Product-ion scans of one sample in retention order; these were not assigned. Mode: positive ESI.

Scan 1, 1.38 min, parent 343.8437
84.082	28
86.094	36
110.071	64
116.036	27
129.099	47
130.086	54
171.112	57
173.127	58
184.109	40
187.141	92
197.126	29
201.120	30
212.105	65
215.144	42
217.134	59
226.158	38
229.118	73
229.153	100
239.136	98
244.133	40
244.167	67
248.145	26
262.139	41
267.125	44
309.145	85
325.175	32
326.168	72
342.218	35

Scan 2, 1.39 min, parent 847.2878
199.073	7
229.146	5
230.110	6
241.080	4
244.128	22
258.106	9
259.111	6
276.129	11
282.111	6
310.112	5
328.116	12
345.155	4
346.133	6
428.241	9
439.156	5
444.247	7
456.178	4
474.186	19
475.196	6
582.320	13
583.314	7
589.318	6
603.244	7
604.238	5
701.221	8
749.315	15
808.013	8
847.287	100

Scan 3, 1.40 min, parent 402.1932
101.108	11
129.105	9
148.062	15
158.091	11
171.114	10
173.085	14
173.124	12
175.120	15
183.110	11
184.114	10
187.105	29
203.102	11
205.102	18
205.112	24
229.119	21
230.121	35
231.100	19
232.129	10
236.098	9
244.158	9
246.138	21
255.128	18
270.180	36
284.128	11
332.146	25
373.172	9
385.200	20
400.234	100

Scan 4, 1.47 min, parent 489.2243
129.100	12
147.077	8
167.087	10
181.067	9
182.045	26
201.118	14
203.103	34
217.080	9
217.131	8
229.121	23
229.153	100
231.096	24
243.082	9
244.130	25
244.165	16
245.074	18
246.043	15
260.160	13
261.087	11
261.144	13
262.138	17
263.072	16
263.126	10
373.171	8
486.249	15
487.221	9
487.265	20
489.224	13

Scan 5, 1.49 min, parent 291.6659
86.100	44
93.037	33
101.073	28
118.089	34
129.065	25
129.105	100
130.048	33
132.066	25
160.050	29
166.072	24
182.064	33
212.111	27
215.140	76
219.162	49
227.110	25
240.092	26
240.138	57
241.131	24
244.172	29
245.147	59
246.167	25
247.110	31
251.101	25
254.150	33
258.118	30
260.200	26
275.108	40
283.155	27

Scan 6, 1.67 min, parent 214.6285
84.043	32
86.091	9
87.100	13
101.062	7
102.056	6
113.055	7
115.084	18
130.050	100
130.110	6
131.039	6
141.065	6
143.119	13
148.066	6
153.067	5
157.132	28
158.135	17
166.125	22
168.099	6
169.099	11
169.133	6
170.137	6
171.112	18
181.094	9
183.155	6
185.126	39
197.137	8
199.108	15
213.119	8

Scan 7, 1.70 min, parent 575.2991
133.060	5
189.087	5
199.107	9
199.180	11
203.104	4
215.133	5
216.099	5
217.081	10
217.131	5
227.067	4
227.104	8
227.178	7
234.107	12
241.073	4
244.091	17
244.132	12
331.125	5
331.168	7
340.187	5
342.200	6
349.135	10
373.134	9
443.253	10
486.214	7
557.286	5
572.295	5
573.286	30
575.301	100

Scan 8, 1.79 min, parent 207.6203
84.044	10
86.101	6
96.077	10
101.068	8
115.086	24
121.081	10
129.080	8
130.048	100
143.095	4
143.117	13
147.070	19
165.066	11
166.119	10
171.088	9
171.113	41
172.119	9
174.123	10
178.063	8
181.079	11
183.146	8
189.069	16
190.049	7
197.128	7
206.097	4
206.119	10

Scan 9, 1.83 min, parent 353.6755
104.053	11
110.069	5
127.087	46
129.101	14
130.087	12
147.110	18
148.056	4
175.089	100
176.094	8
177.083	6
186.060	4
199.072	5
201.122	4
203.084	57
204.088	5
217.076	4
227.065	6
233.094	8
235.105	4
244.127	4
245.074	21
260.196	51
261.091	8
261.195	6
263.100	5
318.161	4
332.125	6
353.675	26

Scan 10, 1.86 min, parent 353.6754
86.096	12
104.048	17
110.072	21
127.087	51
129.102	17
130.089	16
147.077	13
147.113	17
166.083	11
175.091	100
176.090	18
181.062	9
187.071	13
189.094	11
203.085	48
204.092	17
209.089	14
229.123	11
231.129	11
235.111	19
236.106	11
244.165	18
260.197	58
261.096	11
263.096	24
286.134	9
352.148	23
353.673	21

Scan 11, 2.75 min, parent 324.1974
86.098	6
106.052	3
110.073	3
116.071	100
117.077	8
120.083	6
136.073	3
138.062	4
143.098	3
166.062	10
169.131	3
181.111	9
183.146	5
185.166	14
192.079	11
197.125	4
199.145	5
209.102	48
210.105	5
213.161	6
227.097	2
233.143	3
244.129	14
256.133	3
261.136	9
279.147	9
310.214	6
322.188	22

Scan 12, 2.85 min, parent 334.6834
86.096	8
88.041	2
132.097	3
141.103	3
156.102	5
167.083	10
168.083	3
183.151	4
184.102	11
195.077	5
201.075	3
201.122	100
202.124	7
205.096	3
212.103	41
213.104	7
215.137	2
224.154	3
229.117	20
229.154	47
230.115	6
230.160	6
239.139	4
261.156	3
264.134	2
292.128	3
309.144	6
326.170	3

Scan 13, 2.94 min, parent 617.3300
116.071	5
183.148	26
184.149	8
211.144	25
212.149	7
217.132	10
219.133	5
229.152	10
230.113	8
244.126	8
245.138	14
263.141	8
265.167	10
273.132	7
284.128	6
284.147	6
293.161	13
302.151	7
316.186	45
317.192	8
329.227	7
341.181	20
399.209	6
463.254	5
512.287	5
614.366	6
615.357	8
617.330	100

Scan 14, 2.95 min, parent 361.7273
101.066	4
116.071	7
142.122	21
147.077	23
169.130	15
175.117	5
197.121	5
215.149	4
227.098	18
229.109	4
229.152	5
243.129	5
244.130	100
245.130	12
249.118	5
253.141	5
255.204	22
256.215	8
263.136	18
266.205	6
283.202	36
284.202	11
294.187	4
297.181	5
298.181	6
335.132	4
343.176	4
360.190	42

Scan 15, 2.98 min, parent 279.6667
93.073	5
103.053	5
116.069	4
119.869	3
120.080	100
121.086	7
126.047	3
135.105	3
166.085	62
167.087	6
167.121	3
169.134	15
170.135	5
171.118	3
171.147	44
181.114	3
182.116	14
183.134	11
195.109	4
197.105	3
197.129	10
199.140	25
200.147	3
201.123	4
245.124	3
263.137	10
264.127	3
268.199	5

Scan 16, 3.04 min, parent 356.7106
86.090	5
106.051	6
116.068	22
120.080	10
141.111	6
153.062	9
155.048	6
166.091	10
180.071	6
180.107	9
181.092	9
183.121	8
213.157	6
229.113	6
229.155	100
230.158	12
240.094	6
240.144	18
241.124	6
245.191	6
250.130	6
270.083	6
292.168	8
310.095	5
336.225	6
337.200	6
338.197	9
355.157	14

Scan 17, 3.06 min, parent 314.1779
86.093	7
116.070	14
118.071	4
120.082	4
128.079	4
132.103	7
155.084	10
182.090	4
193.073	5
195.094	5
195.114	4
217.133	100
218.131	5
219.141	9
229.082	5
229.151	19
230.157	7
235.146	6
236.120	5
241.160	4
245.128	69
246.132	12
247.124	5
264.125	5
270.160	4
297.170	6
302.152	7
305.675	7

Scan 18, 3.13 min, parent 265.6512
86.098	100
87.102	12
116.074	9
120.080	32
127.083	58
128.094	9
132.080	21
132.104	39
155.082	90
155.841	12
156.093	13
157.133	10
176.069	11
179.035	15
183.136	13
186.111	11
206.122	10
211.119	8
217.126	25
218.133	10
220.125	9
229.130	16
229.155	33
230.145	9
245.130	21
252.130	13
256.139	37
264.105	11

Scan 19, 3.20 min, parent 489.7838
115.086	3
116.070	7
173.127	25
174.130	3
198.125	5
200.142	3
201.122	14
225.092	2
226.118	20
229.111	2
229.153	64
230.119	2
230.155	11
243.107	5
244.128	4
245.129	2
263.138	4
326.206	100
327.209	20
328.200	2
340.161	22
341.165	2
357.185	3
375.714	2
425.241	3
426.237	2
453.244	18
454.247	3

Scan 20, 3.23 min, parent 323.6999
87.095	5
107.063	3
110.070	4
111.055	4
115.085	3
116.022	3
116.070	31
123.047	4
163.085	4
180.113	100
181.113	3
182.123	5
206.111	3
209.058	3
209.111	4
234.121	5
255.100	3
258.161	3
261.083	3
262.133	4
270.106	5
276.159	3
293.204	6
297.186	3
303.175	3
321.181	17
322.150	5
322.185	4

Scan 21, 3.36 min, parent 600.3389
116.071	14
183.151	20
197.126	18
199.106	13
212.102	11
215.141	41
217.133	9
225.126	35
226.117	13
229.154	100
230.089	11
230.117	45
230.159	10
235.142	13
244.129	31
245.136	27
263.139	11
273.133	28
274.140	11
294.182	9
332.147	12
337.225	12
341.215	20
344.190	9
372.197	11
557.326	11
598.332	26
600.338	84

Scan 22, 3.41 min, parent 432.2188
76.042	5
86.097	6
116.068	16
120.080	100
121.082	6
169.097	12
169.134	4
183.145	4
197.121	9
199.111	8
199.139	4
201.126	4
211.145	6
217.131	11
219.151	4
223.104	43
226.113	6
227.105	7
228.103	4
229.154	21
244.133	6
245.125	8
247.140	4
298.156	4
298.183	6
326.173	10
397.212	6
430.191	4

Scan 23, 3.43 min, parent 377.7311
116.065	10
120.082	7
167.119	5
169.132	5
180.077	6
183.149	8
197.102	10
197.127	20
223.140	8
224.145	6
225.169	8
229.155	100
230.150	6
233.110	8
240.173	7
246.129	6
263.141	12
265.161	10
270.200	6
282.196	27
290.137	21
291.143	10
296.197	25
321.176	6
343.222	8
351.242	6
360.196	8
376.174	10

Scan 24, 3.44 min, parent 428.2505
116.070	36
169.071	18
173.133	17
188.072	32
197.130	36
199.107	24
199.157	22
201.128	26
205.096	38
211.142	30
215.135	37
229.151	80
236.145	19
244.127	24
261.132	24
263.142	100
298.168	41
301.126	31
314.148	22
320.172	25
323.115	25
324.123	16
360.180	32
361.186	34
376.193	19
395.273	22
397.246	57
411.175	17

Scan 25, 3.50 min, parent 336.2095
86.097	36
87.098	2
98.060	6
120.080	100
121.084	10
126.054	8
132.102	89
133.104	8
167.116	14
169.133	5
171.149	54
172.152	7
183.131	4
195.112	14
197.129	9
199.142	43
200.147	6
212.142	4
217.129	17
218.134	3
245.127	14
246.130	2
279.169	8
294.180	10
296.197	17
297.198	2
314.188	9
315.188	4

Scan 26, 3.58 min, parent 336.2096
86.096	21
98.061	7
116.063	8
120.081	64
121.079	11
129.107	11
132.061	8
132.102	100
161.069	7
167.104	7
171.149	34
174.100	8
181.110	7
183.126	9
183.159	7
195.111	30
197.113	9
199.143	35
211.145	10
213.121	6
228.835	7
245.124	16
248.181	6
279.177	17
294.184	8
296.195	12
302.187	12
312.112	7

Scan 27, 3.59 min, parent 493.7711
116.071	100
117.073	9
136.077	15
171.154	10
183.150	8
195.106	8
197.128	11
199.142	13
215.132	6
217.139	11
229.153	40
230.156	10
235.143	24
236.149	7
240.172	17
245.124	23
252.135	8
263.137	31
264.137	6
337.223	19
338.221	8
362.190	8
365.216	8
383.230	11
399.198	13
400.199	6
480.280	9
491.258	10

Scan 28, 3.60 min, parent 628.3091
116.071	39
183.151	55
184.151	28
201.126	20
211.140	28
215.140	21
227.105	24
229.153	100
230.116	26
231.126	72
244.130	64
245.130	28
247.124	17
255.090	18
259.122	28
263.134	32
302.146	17
326.206	96
327.207	21
328.185	25
342.175	23
344.180	56
356.175	28
360.191	24
383.236	21
469.247	21
584.313	26
626.340	24

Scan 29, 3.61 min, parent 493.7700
116.071	100
136.073	5
155.083	13
166.087	5
171.145	6
184.069	5
197.125	7
212.120	4
215.135	4
229.153	27
235.142	16
240.167	5
244.127	6
245.127	20
246.123	5
251.148	5
254.146	6
261.158	5
263.136	16
264.141	6
326.212	4
337.218	12
344.174	5
365.221	13
383.226	5
395.221	4
440.255	5
480.285	8

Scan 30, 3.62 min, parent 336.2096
86.097	64
103.046	24
116.076	36
120.061	61
120.082	72
121.083	27
132.102	100
164.015	26
171.148	72
182.120	25
184.141	30
190.053	24
193.122	28
195.105	30
199.130	37
217.093	28
217.133	51
241.119	27
245.118	30
246.136	28
266.125	28
267.119	26
280.169	24
289.121	24
294.173	26
296.187	33
296.215	24
314.171	28

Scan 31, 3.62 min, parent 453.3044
116.067	16
120.083	32
132.100	11
166.086	100
167.090	12
169.133	6
171.107	6
195.148	7
199.105	7
211.182	24
215.139	52
217.135	24
227.106	22
229.113	9
229.154	55
230.160	7
239.192	7
244.129	15
245.125	9
247.138	6
251.149	5
265.154	15
268.166	7
298.178	8
374.173	7
375.158	6
415.229	9
453.306	75

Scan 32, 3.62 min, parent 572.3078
116.071	6
118.085	5
177.094	5
197.092	6
199.146	10
200.112	6
200.145	4
213.126	4
215.136	10
217.133	9
229.156	100
230.115	19
230.161	17
244.124	9
245.103	6
245.127	5
279.141	4
342.187	4
343.158	6
344.159	12
365.208	5
383.236	4
474.734	5
475.246	5
569.265	4
570.303	4
570.421	5
572.306	10

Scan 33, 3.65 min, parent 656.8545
116.070	57
166.091	17
183.148	22
198.120	18
207.080	45
211.145	19
227.099	34
229.128	19
229.153	67
230.117	100
231.113	36
244.130	74
245.117	69
246.150	17
324.183	19
329.118	17
342.173	27
344.178	23
355.159	22
360.194	34
365.219	21
376.178	18
383.228	22
455.263	21
532.244	40
583.321	20
653.409	22
654.359	27

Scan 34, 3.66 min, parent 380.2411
76.039	1
95.056	1
110.068	1
116.065	2
155.091	1
162.104	2
165.142	1
180.112	96
181.118	13
183.150	3
190.092	1
196.116	1
207.105	1
208.111	2
211.140	3
217.132	2
225.142	1
229.154	100
230.157	12
244.166	1
245.118	2
275.181	2
293.195	25
294.192	2
321.193	30
322.195	9
326.181	2
363.088	2

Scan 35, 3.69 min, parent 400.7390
116.044	7
116.071	100
128.110	8
131.119	7
136.077	9
147.070	8
160.055	8
175.108	21
178.134	7
215.146	9
229.080	8
229.159	21
230.166	7
237.096	7
241.179	11
251.151	10
296.106	7
302.138	8
310.207	7
313.128	8
318.178	8
323.157	7
334.182	10
345.175	7
349.707	7
362.182	17
364.195	10
399.205	14

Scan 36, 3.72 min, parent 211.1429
149.016	10
211.143	100

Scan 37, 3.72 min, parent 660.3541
183.150	26
185.167	11
211.144	10
212.105	10
213.157	14
215.097	11
217.126	13
226.118	17
229.155	100
230.116	25
230.154	13
244.129	24
245.113	50
263.138	12
286.176	10
287.108	10
325.187	17
326.200	14
340.153	12
342.185	16
344.184	11
360.192	11
383.184	17
383.220	35
409.285	10
479.269	10
529.291	13
583.325	10

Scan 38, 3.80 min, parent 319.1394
108.037	2
135.058	2
136.049	1
146.033	1
147.034	2
148.061	2
159.095	1
163.062	5
164.043	1
164.064	2
173.088	2
175.056	1
186.102	1
190.130	1
202.077	1
204.115	2
205.072	4
214.099	2
231.120	23
233.135	7
259.121	1
273.134	3
277.086	2
277.127	35
278.133	3
279.126	1
317.072	1
319.140	100

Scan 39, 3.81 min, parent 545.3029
116.072	100
136.078	15
167.121	38
182.086	16
195.080	16
197.092	13
197.127	18
200.137	19
215.139	26
229.067	24
229.152	37
230.153	32
244.129	23
245.117	19
263.130	12
286.171	21
294.162	12
300.195	28
326.200	37
345.178	13
360.212	21
383.238	20
384.223	15
422.241	13
433.767	13
525.256	15
543.230	16
543.268	13

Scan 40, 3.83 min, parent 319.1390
135.067	16
136.049	14
146.036	15
159.058	11
167.085	13
203.136	13
208.086	9
215.061	12
219.839	7
221.093	12
227.086	12
229.131	4
231.126	26
233.136	7
233.224	13
246.154	8
249.141	12
255.093	15
277.117	63
301.140	7
317.195	11
319.140	100

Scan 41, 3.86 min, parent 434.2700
86.096	29
120.080	15
132.100	100
167.123	7
169.131	56
195.113	18
197.127	83
198.133	22
217.131	12
245.132	11
269.203	8
279.168	33
280.161	9
294.181	18
295.187	22
295.677	16
296.195	95
297.199	27
342.181	25
365.252	9
367.267	18
368.284	6
368.727	12
376.215	12
393.248	18
394.249	8
395.263	99
396.268	27

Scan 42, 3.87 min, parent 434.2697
86.094	16
116.069	11
132.102	94
169.135	41
171.152	13
195.124	11
197.126	91
198.135	12
213.086	10
217.135	20
229.161	12
230.113	22
245.121	13
263.136	12
266.186	13
279.169	41
280.167	10
295.187	24
295.690	10
296.197	100
342.177	16
343.180	10
367.263	29
376.219	12
393.252	25
395.217	11
395.266	87
396.273	22

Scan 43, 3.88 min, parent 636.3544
116.068	30
120.081	33
166.086	100
167.096	40
171.152	34
199.108	46
199.145	55
217.131	33
226.115	21
227.100	51
229.153	84
230.159	28
244.133	20
245.127	51
265.152	74
306.134	24
314.172	36
326.202	37
327.182	22
342.183	41
358.219	21
360.187	26
427.274	23
455.261	21
491.249	51
492.239	39
553.798	20
583.307	43

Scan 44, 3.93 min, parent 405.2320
101.064	6
122.074	6
130.062	6
147.075	11
159.067	6
167.083	5
192.104	5
195.151	7
223.124	10
223.143	17
227.105	32
229.132	15
238.126	7
239.172	8
240.170	6
243.145	18
244.129	100
245.128	12
257.128	11
320.196	15
324.183	6
324.208	17
342.209	13
343.169	6
352.201	11
370.219	13
371.170	6
391.281	6

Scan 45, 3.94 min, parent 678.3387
116.073	8
183.149	50
184.151	10
211.145	48
212.147	8
227.104	9
229.154	26
230.111	8
230.160	8
240.050	16
244.127	4
245.125	6
258.062	66
259.056	6
263.135	5
307.129	5
325.141	100
326.091	5
326.141	27
326.208	47
353.134	54
354.137	16
360.196	5
376.188	7
450.176	6
563.270	16
564.267	10
678.334	55

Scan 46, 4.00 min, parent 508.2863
116.077	8
177.132	9
181.096	9
184.081	7
196.087	11
213.149	8
229.159	20
230.164	7
242.047	8
244.096	8
246.096	8
250.058	7
252.147	73
253.151	13
254.150	10
265.127	13
281.140	13
283.110	12
302.143	8
308.137	12
340.152	9
361.099	8
364.137	7
374.128	8
395.210	7
462.290	12
501.265	7
508.294	100

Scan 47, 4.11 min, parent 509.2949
116.070	23
120.077	4
148.060	4
183.097	5
183.154	4
191.084	4
199.138	4
211.151	3
229.154	24
245.115	6
262.155	4
281.148	100
282.150	22
283.105	4
287.104	3
311.186	3
326.208	11
327.200	5
366.241	11
367.243	6
380.156	4
394.138	6
394.166	9
394.232	65
395.238	23
396.244	4
507.731	3
509.296	15

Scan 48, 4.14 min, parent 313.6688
86.104	3
116.043	3
116.070	98
117.074	12
160.051	6
178.058	15
181.060	3
183.148	11
188.045	9
200.164	4
205.072	4
206.019	4
206.057	24
207.066	3
211.137	5
212.141	6
217.053	3
218.074	4
224.994	3
231.106	3
255.129	4
273.043	4
273.135	100
274.137	15
277.125	3
301.128	63
302.132	12
303.136	4

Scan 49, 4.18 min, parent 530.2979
120.084	17
136.077	14
161.067	14
199.069	18
211.146	13
215.139	19
217.080	11
217.118	17
229.155	100
230.143	13
234.117	11
251.132	11
255.117	16
299.186	11
302.103	11
302.146	20
310.077	14
318.137	11
339.093	14
347.150	11
361.163	14
383.202	13
396.272	13
416.253	13
421.275	11
426.176	16
455.255	13
528.255	18

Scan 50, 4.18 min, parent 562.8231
118.085	38
171.150	29
183.071	16
183.153	23
199.110	40
199.146	54
215.115	16
227.102	31
229.114	21
229.149	39
230.162	32
231.178	27
244.107	17
245.128	22
245.195	17
247.124	22
296.203	21
303.199	18
329.015	17
342.182	26
344.180	100
345.187	36
439.245	18
448.237	32
455.282	19
456.225	19
456.278	24
487.271	17

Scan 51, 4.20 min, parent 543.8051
116.070	100
173.089	5
187.117	4
215.143	6
216.118	6
217.115	6
229.157	49
230.167	5
233.140	29
245.109	8
245.131	5
255.111	9
261.135	27
267.112	5
278.075	6
285.210	5
337.173	8
340.133	5
341.175	5
358.189	10
359.188	5
376.218	6
386.182	6
392.166	6
505.254	6
533.244	5
541.286	4
542.240	5

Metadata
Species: Staphylococcus epidermidis
Acquired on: maXis
Preparation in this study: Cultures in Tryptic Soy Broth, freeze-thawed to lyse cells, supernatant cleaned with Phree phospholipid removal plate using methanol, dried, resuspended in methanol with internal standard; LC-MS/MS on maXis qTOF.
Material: bacterial culture supernatant extract
Extract: methanol
Setting: healthy human skin isolate
Medium: Tryptic Soy Broth
Title: Staphylococcus healthy skin isolates
